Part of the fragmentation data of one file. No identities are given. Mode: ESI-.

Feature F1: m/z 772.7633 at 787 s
Intense [over 50%]:
478.8257,460.8180,442.8076,96.9695
Moderate [15 to 50%]:
576.8083,424.7962,194.9466,176.9359
Faint [up to 15%]:
561.4309,558.7901,522.7764,469.0768,454.5369,451.2247,420.8247,203.9820,131.0653

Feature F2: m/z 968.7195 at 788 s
Intense [over 50%]:
576.8041
Moderate [15 to 50%]:
768.3630,704.4769,460.8181,219.7491,194.9465,193.0604,156.9237,130.1680,124.0877,96.9696

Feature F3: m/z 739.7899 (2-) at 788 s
Intense [over 50%]:
696.7667,598.7877,194.9465,176.9358
Moderate [15 to 50%]:
1254.8125,1159.6733,580.7720
Faint [up to 15%]:
488.1736,289.9948,133.9700

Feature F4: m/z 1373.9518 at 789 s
Intense [over 50%]:
1373.9657,281.2486,253.2179,227.2013,152.9962
Moderate [15 to 50%]:
671.4683,645.4517,417.2406,389.2082,363.1946
Faint [up to 15%]:
608.7450,584.6553,444.7230,395.4098,314.1667,227.1819,169.0788

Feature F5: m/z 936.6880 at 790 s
Intense [over 50%]:
650.6838,541.8519,373.0999,301.2466,290.3077,221.2199,112.0598,67.0717

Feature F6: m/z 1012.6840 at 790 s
Intense [over 50%]:
753.4203,596.9874,584.7538,460.4647,417.5128,354.8212,133.8944

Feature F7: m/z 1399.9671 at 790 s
Intense [over 50%]:
1399.9672,281.2488,253.2175
Moderate [15 to 50%]:
671.4659,417.2419,389.2098,152.9960
Faint [up to 15%]:
727.4882,452.2079,435.2519,414.3450,407.2177,376.7922,214.1346,205.2487,96.9695

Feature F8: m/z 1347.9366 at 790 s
Intense [over 50%]:
1347.9354,281.2484,227.2016,152.9955
Moderate [15 to 50%]:
645.4502,363.1930,255.2337,253.2166,199.1700
Faint [up to 15%]:
673.4897,655.5217,627.4910,617.4189,411.9160,194.9477,96.9694,93.8839

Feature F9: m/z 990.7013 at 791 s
Intense [over 50%]:
598.7877,580.7729,544.7576,96.9698
Moderate [15 to 50%]:
245.9084,106.0801,83.0938,71.0556

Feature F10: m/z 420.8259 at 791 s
Intense [over 50%]:
91.3171,80.9649
Moderate [15 to 50%]:
223.9861,165.2739,120.1269,84.2729,74.8576,67.3776,63.3496,58.0915,57.3745,54.8136

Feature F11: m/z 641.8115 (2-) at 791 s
Intense [over 50%]:
598.7889,194.9469,176.9358,96.9696
Moderate [15 to 50%]:
696.7625,580.7786,562.7677
Faint [up to 15%]:
544.7543,526.8339,465.4181,377.8842,314.9025,216.9282,214.0406,198.9181,196.8869,130.8804,91.3164

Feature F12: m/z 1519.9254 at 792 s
Intense [over 50%]:
1421.9406
Moderate [15 to 50%]:
281.2483,253.2179
Faint [up to 15%]:
1046.9327,902.2588,829.4397,345.3102,208.9932,175.0525,130.5620

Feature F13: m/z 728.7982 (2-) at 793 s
Intense [over 50%]:
336.8876
Moderate [15 to 50%]:
576.8052,434.8643,318.8801,194.9469
Faint [up to 15%]:
1136.3811,1089.3546,925.2659,770.9617,464.9032,431.2976,395.3380,281.2623,248.6424,176.9369,146.5216,142.3901,135.9958

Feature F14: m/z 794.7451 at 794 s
Intense [over 50%]:
544.7557,526.7460
Moderate [15 to 50%]:
580.7744,562.7650,558.9324,533.9892,464.7923,243.0321,200.0132,181.0179,96.9693,91.9855,62.8992,56.8922

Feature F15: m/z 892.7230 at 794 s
Intense [over 50%]:
598.7881
Moderate [15 to 50%]:
805.4789,797.6605,562.7633,544.7560,526.7471,388.0706,341.9411,166.1047,118.8784,99.0243,98.0577,96.9694,82.0740

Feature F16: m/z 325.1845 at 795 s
Intense [over 50%]:
325.1846
Faint [up to 15%]:
252.8131,225.0224,212.8902,183.0121,78.0592

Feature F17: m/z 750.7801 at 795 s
Intense [over 50%]:
456.8461,420.8271
Moderate [15 to 50%]:
438.8363,318.8753,194.9465,176.9362,96.9696
Faint [up to 15%]:
568.9312,402.8128,336.8876,216.9271,198.9181,79.0313

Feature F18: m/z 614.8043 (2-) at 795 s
Intense [over 50%]:
194.9464,96.9695,91.3241
Moderate [15 to 50%]:
740.7256,668.6843,176.9359
Faint [up to 15%]:
722.7272,686.6976,584.4798,388.2197,264.6135,261.9181,194.7736,181.0485,131.1412,123.8167,94.6574,89.4882

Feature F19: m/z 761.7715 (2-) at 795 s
Intense [over 50%]:
838.7037,194.9467,176.9358
Moderate [15 to 50%]:
1441.5525,973.0591,740.7223,722.7191,686.6952,591.5645,541.4467,445.3880,410.3735,322.1473,296.0095,148.5754,123.6747
Faint [up to 15%]:
151.8284,118.3769

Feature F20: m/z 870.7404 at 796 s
Intense [over 50%]:
576.8048,478.8315,460.8177,442.8083,194.9470,176.9358
Moderate [15 to 50%]:
591.1511,540.7785,466.1412,375.6982,358.2089,327.0753,234.8709,152.8965,96.9697

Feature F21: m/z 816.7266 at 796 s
Intense [over 50%]:
565.4288,454.7981,163.1707,142.0090,96.9693

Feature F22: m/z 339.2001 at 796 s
Intense [over 50%]:
339.2001
Faint [up to 15%]:
87.9367,67.0337

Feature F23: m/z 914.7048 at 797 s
Intense [over 50%]:
871.3179,734.1595,620.7665,584.7623,566.7346,492.4239,411.3697,332.8759,302.9008,194.9467,96.9694
Moderate [15 to 50%]:
440.3863,308.0094,251.0916,181.0755,125.0828,121.1170,86.1220

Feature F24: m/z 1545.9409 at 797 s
Intense [over 50%]:
1447.9669
Faint [up to 15%]:
1375.9878,1306.0667,1271.8297,1104.2733,770.3513,765.3032,539.1951,477.4450,454.5435,410.7264,370.9089,369.2607,281.2487,279.2318,278.4880,253.2176,168.3904

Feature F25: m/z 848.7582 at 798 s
Intense [over 50%]:
456.8478
Moderate [15 to 50%]:
420.8256,379.7986,194.9466,96.9698

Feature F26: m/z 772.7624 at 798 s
Intense [over 50%]:
478.8276,460.8188,442.8078,424.7964
Moderate [15 to 50%]:
522.7759,194.9463,96.9697
Faint [up to 15%]:
533.1765,407.9337,318.8766,293.0700,198.9182,181.9186,176.9364,115.0333,78.9585

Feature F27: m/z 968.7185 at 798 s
Intense [over 50%]:
576.8041
Moderate [15 to 50%]:
852.8427,802.6887,601.3303,526.9597,478.8267,406.4988,199.7914,194.9468,112.1116,96.9695,79.0247

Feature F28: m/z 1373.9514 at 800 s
Intense [over 50%]:
255.2333,253.2177
Moderate [15 to 50%]:
1373.9528,949.5553,901.2316,852.3183,488.5410,281.2469,227.2032,152.9960

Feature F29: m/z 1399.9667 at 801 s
Intense [over 50%]:
1399.9694,281.2495,253.2178,152.9959
Moderate [15 to 50%]:
671.4675,389.2099,255.2333
Faint [up to 15%]:
1168.9351,417.2406,407.2206,192.2039,156.1591,112.9550,96.9694

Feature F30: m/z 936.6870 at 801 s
Intense [over 50%]:
774.1340,686.7075,622.6560,410.1852

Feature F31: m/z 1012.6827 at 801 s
Intense [over 50%]:
566.7399,518.2358,337.8621,132.8416,127.8752,96.9692,90.8585,85.8716

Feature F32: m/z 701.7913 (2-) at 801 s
Intense [over 50%]:
718.7527,194.9467,176.9364,96.9698
Moderate [15 to 50%]:
816.7323,620.7761,602.7573,584.7463
Faint [up to 15%]:
533.0635,341.4115,295.0919,245.3193,233.0936,216.9297,169.3660,123.0431

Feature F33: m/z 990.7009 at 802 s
Intense [over 50%]:
934.0496,848.5475,598.7878,460.8142,317.9196,194.9464,96.9698
Moderate [15 to 50%]:
503.5477,316.1685,200.1023,195.9696

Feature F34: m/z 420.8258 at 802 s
Intense [over 50%]:
80.9649
Moderate [15 to 50%]:
318.8573,300.8674,290.0618,282.1386,127.0629

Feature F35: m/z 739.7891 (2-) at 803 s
Intense [over 50%]:
696.7625,598.7908,194.9470,176.9361
Moderate [15 to 50%]:
700.0897,635.4017,580.7750,442.8252,249.7144,216.9282,204.2872
Faint [up to 15%]:
748.6509,576.8060,235.8227,192.3650,179.1889,167.4355

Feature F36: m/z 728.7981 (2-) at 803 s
Intense [over 50%]:
336.8864
Moderate [15 to 50%]:
576.8035,434.8636,318.8763,194.9464
Faint [up to 15%]:
848.9037,550.9680,542.4526,430.2372,313.9326,253.7163,162.3082,143.9104

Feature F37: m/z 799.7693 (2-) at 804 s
Intense [over 50%]:
816.7311,194.9465,176.9359
Moderate [15 to 50%]:
718.7526,695.8452,602.7502,532.8919,509.1462
Faint [up to 15%]:
642.8740,569.9924,350.8047,288.1357,250.9599,230.4238,210.0477,145.4528,137.4853,122.6545

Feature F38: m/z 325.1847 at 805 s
Intense [over 50%]:
325.1847
Faint [up to 15%]:
207.1291,194.0166,183.0121,112.1409,86.8760

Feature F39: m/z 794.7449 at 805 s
Intense [over 50%]:
544.7505
Moderate [15 to 50%]:
713.9023,621.2289,598.7941,580.7797,562.7706,560.7359,543.3134,526.7432,464.7886,370.2441,365.0909,318.8740,216.9281,96.9695,60.0320

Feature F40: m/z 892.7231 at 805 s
Intense [over 50%]:
598.7877,544.7570
Moderate [15 to 50%]:
841.1251,799.7693,584.4623,580.7715,562.7669,464.7953,394.1966,322.7264,198.9196,194.9467,178.0295,96.9696,82.9846,76.1076,74.9827

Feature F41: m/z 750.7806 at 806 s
Intense [over 50%]:
456.8465
Moderate [15 to 50%]:
438.8354,420.8248,194.9473,176.9362,96.9695
Faint [up to 15%]:
673.9901,533.5034,464.0175,402.8156,336.8857,318.8779,292.8260,216.9286,164.0083

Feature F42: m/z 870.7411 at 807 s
Intense [over 50%]:
576.8063,478.8293,442.8075
Moderate [15 to 50%]:
558.7925,460.8222,288.7934,194.9467,176.9364,126.1606,116.0856,96.9695

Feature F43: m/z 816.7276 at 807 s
Intense [over 50%]:
584.7472,496.8610,386.9550,309.8148,149.9814,96.9693,78.9589,61.9025

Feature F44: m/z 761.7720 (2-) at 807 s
Intense [over 50%]:
838.7131,740.7302,194.9473,176.9361
Moderate [15 to 50%]:
1405.3627,1080.9985,255.2728,164.1755,132.7410

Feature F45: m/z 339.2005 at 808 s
Intense [over 50%]:
339.2001
Faint [up to 15%]:
278.9303,145.1585,96.9697,63.8960

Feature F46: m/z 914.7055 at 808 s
Intense [over 50%]:
566.7396,96.9696
Moderate [15 to 50%]:
584.7467,573.1339,350.9975,194.9473,190.2150,151.0582,85.0005

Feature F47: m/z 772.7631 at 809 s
Intense [over 50%]:
478.8301,460.8187,442.8061,96.9698
Moderate [15 to 50%]:
576.8035,540.7831,522.7717,424.7969,194.9463,176.9362
Faint [up to 15%]:
521.0649,498.9695,465.7567,425.1392,348.8753,289.3463,190.9836,78.9586

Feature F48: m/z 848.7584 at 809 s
Intense [over 50%]:
456.8466,96.9696
Moderate [15 to 50%]:
530.5756,420.8237,318.8829,216.9281,194.9469,176.9354,110.0658

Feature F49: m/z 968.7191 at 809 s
Intense [over 50%]:
576.8077
Moderate [15 to 50%]:
909.5822,478.8295,460.8160,442.8053,194.9467

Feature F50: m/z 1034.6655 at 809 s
Intense [over 50%]:
648.3322,588.7258,577.2229,445.7015,236.9967,105.0200,96.9695

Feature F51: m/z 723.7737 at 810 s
Intense [over 50%]:
96.9697
Moderate [15 to 50%]:
194.9466,176.9362
Faint [up to 15%]:
561.6060,551.3508,545.3069,545.2222,450.8802,199.8215,179.8252,130.0703,122.1055,100.9129,87.0323

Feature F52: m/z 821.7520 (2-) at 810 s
Intense [over 50%]:
958.6694,860.6941,194.9467,176.9357
Moderate [15 to 50%]:
1575.2787,1168.4425,824.6737,788.6559,577.9658,457.7330,364.8972,216.9300
Faint [up to 15%]:
406.0870,294.3383,230.4395,187.7776,152.1001,147.3425

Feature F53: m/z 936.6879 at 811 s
Intense [over 50%]:
828.2233,312.9919,96.9697,72.9228

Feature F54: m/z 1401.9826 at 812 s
Intense [over 50%]:
1401.9771,281.2487,152.9959
Moderate [15 to 50%]:
389.2103,255.2335,253.2167,227.2025
Faint [up to 15%]:
1289.7670,1094.4484,742.9515,699.4969,673.4802,671.4664,645.4578,435.2473,417.2409,391.2227,363.1961

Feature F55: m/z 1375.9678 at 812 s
Intense [over 50%]:
1375.9586,281.2490,255.2334,227.2019,152.9958
Moderate [15 to 50%]:
673.4819,645.4512,391.2267,363.1948
Faint [up to 15%]:
1150.0355,799.6810,542.2756,523.9812,409.2351,200.9300

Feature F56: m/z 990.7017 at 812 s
Intense [over 50%]:
598.7863,544.7581,516.1032,462.9141,388.8100,126.8816,96.9697,71.0256

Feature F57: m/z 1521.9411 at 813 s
Intense [over 50%]:
1423.9669
Moderate [15 to 50%]:
281.2495
Faint [up to 15%]:
857.4716,831.4610,711.9149,299.0424,284.5860,253.2171,175.0750,152.9952

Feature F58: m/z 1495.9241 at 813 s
Intense [over 50%]:
1397.9436
Moderate [15 to 50%]:
281.2486
Faint [up to 15%]:
831.4650,826.8716,716.6610,303.1103,255.2330,131.0810,113.1012

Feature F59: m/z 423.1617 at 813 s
Intense [over 50%]:
325.1849
Moderate [15 to 50%]:
325.9661
Faint [up to 15%]:
325.1494,79.0876

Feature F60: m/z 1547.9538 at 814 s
Intense [over 50%]:
1449.9768
Moderate [15 to 50%]:
281.2483
Faint [up to 15%]:
857.4857,829.4414,828.3845,667.6233,544.9316,417.2409,389.2098,307.6156,253.2171,152.9955,146.9429

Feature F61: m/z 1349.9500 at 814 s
Intense [over 50%]:
1349.9393,255.2339
Moderate [15 to 50%]:
281.2477,227.2019,152.9963
Faint [up to 15%]:
997.6307,863.9565,781.1196,673.4819,619.4400,572.0154,553.1216,434.1910,384.0157,195.2190,187.2072,186.9913,96.9699

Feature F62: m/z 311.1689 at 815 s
Intense [over 50%]:
311.1693
Faint [up to 15%]:
183.0125,149.0971

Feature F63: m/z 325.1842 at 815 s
Intense [over 50%]:
325.1846
Faint [up to 15%]:
322.2947,276.3399,249.0085,183.0126,87.9470

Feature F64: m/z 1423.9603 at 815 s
Intense [over 50%]:
1423.9663,281.2477
Faint [up to 15%]:
1138.6398,1096.7611,857.4766,831.4550,829.4430,555.0464,255.2327,253.2179,198.0273,191.9211,152.9957,127.8435,114.9493

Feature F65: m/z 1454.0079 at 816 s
Intense [over 50%]:
281.2487
Moderate [15 to 50%]:
1454.0063,417.2406,279.2335,152.9961
Faint [up to 15%]:
885.8296,699.5002,697.4833,514.6274,435.2490,415.2247,281.2195,219.2291,199.1529

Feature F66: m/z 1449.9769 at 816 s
Intense [over 50%]:
1449.9739,281.2491
Faint [up to 15%]:
1167.7566,1055.8862,892.3666,857.4684,829.4438,588.9515,364.7703,253.2171,182.1515,152.9960,113.0794

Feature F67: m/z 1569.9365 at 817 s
Intense [over 50%]:
1449.9729
Moderate [15 to 50%]:
1551.9087,281.2486
Faint [up to 15%]:
829.4422,445.7096,409.0614,282.8278,223.0011,197.2263,196.1506,154.9511,147.6891,131.5926,118.6900

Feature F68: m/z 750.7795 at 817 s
Intense [over 50%]:
456.8464,420.8269
Moderate [15 to 50%]:
438.8365,194.9470,96.9695
Faint [up to 15%]:
543.1379,271.9108,266.9032,198.9190,197.1532,182.0401,139.0016,111.8755

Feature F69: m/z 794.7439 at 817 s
Intense [over 50%]:
561.3472,544.7535,289.8815,228.2722,159.9888,128.0114,78.9871,57.9844
Moderate [15 to 50%]:
65.9954,58.9127

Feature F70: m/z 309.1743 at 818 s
Intense [over 50%]:
309.1755
Faint [up to 15%]:
295.9354,113.0946,96.9601

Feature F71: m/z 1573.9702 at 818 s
Intense [over 50%]:
1476.9988
Moderate [15 to 50%]:
1475.9915,281.2492
Faint [up to 15%]:
1067.6064,850.6729,605.0746,284.7719,279.2337,211.5305,201.2334,152.9956,150.1181,140.1129,110.1284

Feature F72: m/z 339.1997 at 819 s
Intense [over 50%]:
339.1999
Faint [up to 15%]:
96.9694,74.0697,52.0279

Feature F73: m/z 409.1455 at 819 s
Intense [over 50%]:
311.1692
Faint [up to 15%]:
340.7480,143.9434,106.9633

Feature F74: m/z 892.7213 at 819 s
Intense [over 50%]:
544.7522,246.1316,224.1458,114.1031,105.1143,93.9894,68.9780

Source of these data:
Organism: Homo sapiens
Mass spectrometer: Thermo Q Exactive Orbitrap
Strain: LNCaP AI
Method: negative polarity, reversed-phase C18
Material: LNCaP AI cells
Extract: butanol-methanol (1:1)
Sample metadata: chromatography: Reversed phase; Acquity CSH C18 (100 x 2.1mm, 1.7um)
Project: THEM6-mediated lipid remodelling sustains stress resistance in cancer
